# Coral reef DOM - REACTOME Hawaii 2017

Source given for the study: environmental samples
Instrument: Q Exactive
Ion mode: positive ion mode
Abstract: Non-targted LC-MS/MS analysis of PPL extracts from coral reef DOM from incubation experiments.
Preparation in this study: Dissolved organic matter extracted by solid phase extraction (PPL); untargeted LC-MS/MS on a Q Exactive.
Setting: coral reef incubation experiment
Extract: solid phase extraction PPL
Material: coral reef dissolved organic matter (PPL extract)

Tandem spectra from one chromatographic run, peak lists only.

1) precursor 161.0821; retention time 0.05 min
79.029 13
92.049 9
93.045 57
95.060 18
96.044 24
107.060 6
108.056 8
111.055 9
119.060 19
120.056 96
121.063 26
134.071 16
136.050 5
161.082 100

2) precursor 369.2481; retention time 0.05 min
76.891 4
81.070 7
83.049 100
85.065 6
87.044 16
127.075 26
129.091 16
141.091 30
159.101 6

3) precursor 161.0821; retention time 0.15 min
79.029 11
92.049 10
93.045 58
95.060 16
96.044 22
107.061 6
108.056 6
111.055 11
119.060 21
120.056 88
121.063 26
134.071 19
136.051 5
161.082 100

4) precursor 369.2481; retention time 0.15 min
81.070 6
83.049 100
85.065 4
87.044 4
99.044 3
101.060 8
111.081 3
127.075 26
129.091 7
141.091 22
159.186 3

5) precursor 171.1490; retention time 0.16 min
83.086 15
89.071 71
130.762 2
167.272 2
171.149 100

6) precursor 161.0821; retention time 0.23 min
79.029 12
92.049 8
93.045 54
95.060 18
96.044 23
107.060 5
108.056 6
111.055 9
119.060 21
120.056 90
121.063 26
134.071 17
136.051 5
161.082 100

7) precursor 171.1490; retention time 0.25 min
83.086 11
89.071 66
164.111 2
165.156 2
171.149 100

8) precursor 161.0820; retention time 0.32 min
79.029 10
92.049 9
93.045 59
95.060 19
96.044 23
107.060 7
108.056 8
111.055 10
119.060 21
120.056 87
121.063 26
134.071 19
136.050 6
161.082 100

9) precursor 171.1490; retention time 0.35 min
83.086 12
89.071 73
171.149 100

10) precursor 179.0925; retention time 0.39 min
95.060 29
110.071 2
120.056 5
137.082 100
161.082 4
179.093 21

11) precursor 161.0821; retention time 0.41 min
79.029 11
92.049 10
93.045 60
95.060 19
96.044 25
107.060 6
108.056 6
111.055 11
119.060 21
120.056 91
121.063 27
134.071 18
136.051 4
161.082 100

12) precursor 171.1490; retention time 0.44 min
83.086 13
85.019 1
89.071 69
97.102 2
171.149 100

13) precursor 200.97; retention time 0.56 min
84.960 61
86.956 3
102.970 12
116.988 3
120.981 4
134.963 3
134.999 23
153.009 10
162.958 4
162.994 23
172.978 11
190.953 6
190.989 100
200.973 23

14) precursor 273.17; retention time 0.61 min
80.948 5
82.945 3
96.922 50
98.919 19
164.920 4
273.167 100

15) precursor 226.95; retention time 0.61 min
80.948 3
83.085 5
85.098 2
98.919 14
100.112 100
100.917 3
106.844 3
166.915 73
209.165 29

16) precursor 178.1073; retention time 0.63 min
84.044 16
85.028 5
86.060 8
98.060 19
99.044 6
100.076 10
102.055 12
116.071 4
118.086 49
128.070 5
142.086 10
160.097 59
172.942 13
178.107 100

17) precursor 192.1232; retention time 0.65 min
86.060 10
88.076 27
98.060 45
99.044 13
100.076 12
102.055 9
112.076 14
116.071 15
118.086 39
132.102 13
142.086 21
160.097 18
174.113 52
192.123 100

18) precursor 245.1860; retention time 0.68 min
83.086 4
100.112 99
111.044 2
117.139 7
123.092 3
182.154 2
185.074 2
209.165 25
210.149 4
227.176 11
245.186 100

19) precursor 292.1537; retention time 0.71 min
96.081 2
116.070 1
192.102 1
202.123 1
228.103 1
228.139 1
230.154 1
246.113 1
246.150 1
256.133 1
274.110 1
274.143 10
275.139 1
292.154 100

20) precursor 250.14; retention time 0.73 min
111.043 2
122.081 1
176.106 2
190.121 2
202.143 1
204.100 2
204.138 2
206.116 2
208.954 1
226.920 2
232.097 4
232.113 1
232.134 4
250.142 100

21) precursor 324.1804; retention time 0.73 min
144.101 1
160.097 1
252.123 1
264.160 1
288.106 1
306.146 1
306.171 1
324.180 100

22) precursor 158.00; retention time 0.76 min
78.997 11
84.960 2
97.008 43
106.992 52
125.003 100
158.003 2

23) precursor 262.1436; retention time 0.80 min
83.049 2
95.085 1
101.059 1
109.085 1
110.060 2
116.053 2
126.055 2
142.085 1
152.069 1
216.139 2
219.113 2
244.016 2
244.135 2
262.144 100

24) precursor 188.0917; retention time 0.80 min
82.065 10
83.049 32
84.044 44
85.028 21
86.060 10
110.060 17
111.044 65
126.055 32
128.071 100
129.054 8
146.081 11
152.071 9
170.081 41
188.092 21

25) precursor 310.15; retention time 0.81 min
91.941 23
130.087 30
264.868 100
292.136 55

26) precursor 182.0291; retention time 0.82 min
80.945 3
116.966 13
130.982 16
144.997 14
154.982 2
156.998 7
159.013 100

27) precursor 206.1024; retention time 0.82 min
82.065 9
83.049 19
84.044 26
85.029 15
86.060 8
110.060 19
111.044 56
126.055 33
128.071 100
146.081 21
152.070 16
170.081 100
188.092 33
206.101 8

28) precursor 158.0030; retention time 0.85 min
78.997 10
97.008 41
98.060 6
106.992 48
116.071 3
125.003 100
140.071 2
158.003 2

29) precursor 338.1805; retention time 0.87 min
88.076 41
98.060 36
99.044 13
111.044 13
112.076 26
118.086 47
132.102 22
142.086 16
160.097 80
174.112 57
302.122 24
320.132 14
320.170 18
338.183 100

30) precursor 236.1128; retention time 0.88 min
84.045 31
98.060 26
99.044 29
126.055 100
138.055 40
140.071 18
141.054 20
144.066 22
158.081 45
176.092 25
186.076 21
200.092 26
204.086 28
218.102 56
